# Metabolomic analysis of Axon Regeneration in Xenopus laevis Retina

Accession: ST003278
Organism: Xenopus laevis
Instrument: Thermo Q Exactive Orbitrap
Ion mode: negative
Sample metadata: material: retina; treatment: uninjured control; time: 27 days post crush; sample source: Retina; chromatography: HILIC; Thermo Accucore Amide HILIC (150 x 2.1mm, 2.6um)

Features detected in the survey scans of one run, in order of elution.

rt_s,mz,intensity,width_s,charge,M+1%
55,126.880,8.0e3,8,-,-
55,224.803,7.9e3,10,-,-
55,179.902,7.9e3,8,-,-
55,185.865,6.0e3,8,-,-
55,326.830,5.8e3,22,-,-
55,214.880,5.5e3,14,-,-
55,172.083,5.1e3,9,-,-
55,128.877,4.3e3,23,-,-
55,141.867,4.1e3,5,-,-
58,180.972,4.3e4,5,-,-
58,107.993,3.9e4,4,-,-
58,172.867,3.2e4,5,-,-
58,128.958,3.0e4,8,-,-
58,129.975,1.5e4,5,-,-
58,82.953,1.4e4,6,-,-
58,118.013,9.8e3,6,-,-
58,196.946,9.5e3,5,-,-
58,104.953,8.0e3,5,-,-
58,171.870,6.4e3,8,-,-
58,325.184,5.9e3,8,-,-
58,207.918,5.3e3,7,-,-
58,108.934,4.3e3,19,-,-
58,181.899,4.2e3,5,-,-
58,168.875,4.0e3,8,-,-
58,311.169,3.9e3,9,-,-
58,197.963,3.9e3,8,-,-
58,118.930,3.9e3,7,-,-
58,191.931,3.8e3,7,-,-
58,135.004,3.7e3,13,-,-
58,92.927,3.7e3,6,-,-
58,194.924,3.7e3,7,-,-
58,146.965,3.6e3,18,-,-
58,238.932,3.5e3,14,-,-
58,154.923,3.4e3,13,-,-
58,194.103,2.8e3,18,-,-
58,326.904,2.8e3,6,-,-
58,182.899,2.7e3,12,-,-
58,140.004,2.4e3,10,-,-
59,180.899,4.9e4,5,-,-
59,170.870,4.8e4,19,-,-
59,162.981,4.7e4,45,-,-
59,227.794,3.2e4,14,-,-
59,307.961,2.9e4,18,1,11
59,142.896,2.7e4,9,-,-
59,159.868,2.0e4,4,-,-
59,182.896,1.5e4,7,-,-
59,193.815,1.4e4,18,-,-
59,235.926,1.3e4,13,-,-
59,178.977,1.3e4,23,-,-
59,98.906,1.0e4,6,-,-
59,258.916,1.0e4,20,-,-
59,236.087,9.8e3,18,-,-
59,186.001,9.7e3,8,-,-
59,132.869,9.5e3,5,-,-
59,178.880,9.4e3,16,-,-
59,264.934,7.1e3,5,-,-
59,211.065,6.8e3,18,-,-
59,225.897,5.3e3,6,-,-
59,383.157,5.0e3,16,-,-
59,174.864,4.6e3,8,-,-
59,132.870,4.2e3,13,-,-
59,306.967,3.8e3,18,-,-
59,240.855,3.0e3,12,-,-
59,189.892,2.8e3,9,-,-
59,135.912,2.5e3,4,-,-
59,81.977,2.4e3,10,-,-
65,187.860,2.6e4,6,-,-
69,180.972,1.8e4,6,-,-
70,180.899,5.3e4,4,-,-
70,170.870,4.5e4,4,-,-
70,123.901,4.4e4,7,-,-
70,305.963,4.2e4,8,1,11
70,248.960,2.9e4,4,-,-
70,172.867,2.8e4,4,-,-
70,158.846,2.7e4,5,-,-
70,128.958,2.7e4,3,-,-
70,93.007,2.7e4,4,-,-
70,159.868,2.6e4,5,-,-
70,164.004,2.5e4,10,-,-
70,189.931,2.4e4,3,-,-
70,148.006,2.3e4,4,-,-
70,186.103,2.2e4,13,-,-
70,107.993,2.1e4,5,-,-
70,105.959,1.9e4,27,-,-
70,91.004,1.8e4,3,-,-
70,91.004,1.8e4,6,-,-
70,146.938,1.8e4,4,-,-
70,200.119,1.6e4,9,-,-
70,178.815,1.6e4,5,-,-
70,129.975,1.5e4,4,-,-
70,309.958,1.5e4,5,-,-
70,182.896,1.4e4,4,-,-
70,176.817,1.3e4,8,-,-
70,135.970,1.3e4,4,-,-
70,102.956,1.3e4,3,-,-
70,235.926,1.2e4,5,-,-
70,316.948,1.2e4,4,-,-
70,179.902,1.1e4,5,-,-
70,255.822,1.1e4,4,-,-
70,258.916,1.1e4,4,-,-
70,191.854,9.9e3,4,-,-
70,82.953,9.7e3,5,-,-
70,118.013,9.3e3,8,-,-
70,257.819,9.3e3,8,-,-
70,232.764,9.1e3,4,-,-
70,264.935,8.9e3,7,-,-
70,256.049,8.9e3,8,-,-
70,98.906,7.9e3,10,-,-
70,126.880,7.7e3,5,-,-
70,231.931,7.6e3,4,-,-
70,230.766,7.4e3,8,-,-
70,224.803,7.4e3,7,-,-
70,185.865,6.9e3,5,-,-
70,336.859,6.7e3,8,-,-
70,108.934,6.6e3,4,-,-
70,214.880,6.4e3,4,-,-
70,91.004,6.0e3,7,-,-
70,188.932,5.8e3,5,-,-
70,222.080,5.7e3,10,-,-
70,104.953,5.7e3,8,-,-
70,267.748,5.6e3,7,-,-
70,234.761,5.6e3,4,-,-
70,181.860,5.4e3,9,-,-
70,326.830,5.3e3,9,-,-
70,384.936,5.3e3,8,-,-
70,217.865,5.1e3,4,-,-
70,311.169,4.8e3,4,-,-
70,325.184,4.6e3,5,-,-
70,238.858,4.6e3,5,-,-
70,225.897,4.6e3,9,-,-
70,181.899,4.6e3,7,-,-
70,128.877,4.1e3,4,-,-
70,207.918,4.1e3,9,-,-
70,171.870,4.0e3,9,-,-
70,107.985,3.8e3,6,-,-
70,174.864,3.8e3,9,-,-
70,146.965,3.8e3,10,-,-
70,84.950,3.7e3,5,-,-
70,325.833,3.6e3,8,-,-
70,119.946,3.5e3,7,-,-
70,250.884,3.4e3,9,-,-
70,118.930,3.3e3,8,-,-
70,238.931,3.2e3,9,-,-
70,255.770,3.2e3,8,-,-
70,100.903,3.2e3,14,-,-
70,236.759,2.8e3,12,-,-
70,141.867,2.5e3,16,-,-
70,188.861,2.4e3,8,-,-
70,263.115,2.3e3,5,-,-
71,91.001,2.3e4,7,-,-
71,196.946,6.8e3,8,-,-
71,169.873,5.5e3,8,-,-
71,332.922,5.5e3,7,-,-
71,145.941,3.7e3,5,-,-
71,259.816,3.4e3,10,-,-
71,226.801,3.3e3,5,-,-
71,197.963,3.2e3,7,-,-
71,117.018,3.1e3,12,-,-
71,335.862,3.1e3,7,-,-
71,789.373,2.9e3,13,-,-
71,400.909,2.7e3,7,-,-
71,452.923,2.6e3,9,-,-
71,178.904,2.6e3,6,-,-
72,178.977,1.6e4,20,-,-
72,180.878,6.3e3,12,-,-
73,80.973,4.1e4,5,-,-
74,189.857,4.0e4,4,-,-
74,68.994,2.4e4,10,-,-
74,159.869,2.2e4,6,-,-
74,138.005,1.4e4,18,-,-
75,139.896,4.6e3,12,-,-
76,167.836,2.0e4,52,-,-
76,87.709,2.8e3,19,-,-
77,160.842,5.5e4,4,-,-
77,187.861,1.2e4,8,-,-
79,181.860,4.5e3,28,-,-
80,180.899,1.4e4,4,-,-
81,178.880,1.3e4,18,-,-
81,173.084,7.8e3,9,-,-
81,180.989,4.0e3,44,-,-
82,180.878,5.8e3,5,-,-
84,180.972,4.3e4,4,-,-
84,180.899,3.0e4,4,-,-
84,248.960,2.7e4,4,-,-
84,128.959,2.6e4,4,-,-
84,107.993,1.8e4,16,-,-
84,129.975,1.5e4,4,-,-
84,316.948,1.5e4,5,-,-
84,146.938,1.4e4,4,-,-
84,132.870,1.2e4,4,-,-
84,264.935,1.1e4,6,-,-
84,196.946,8.5e3,5,-,-
84,102.956,8.3e3,4,-,-
84,172.091,6.0e3,15,-,-
84,146.965,4.5e3,4,-,-
84,170.943,4.5e3,3,-,-
84,250.884,2.5e3,25,-,-
86,91.001,6.4e3,8,-,-
87,178.977,1.8e4,7,-,-
87,245.853,2.5e3,58,-,-
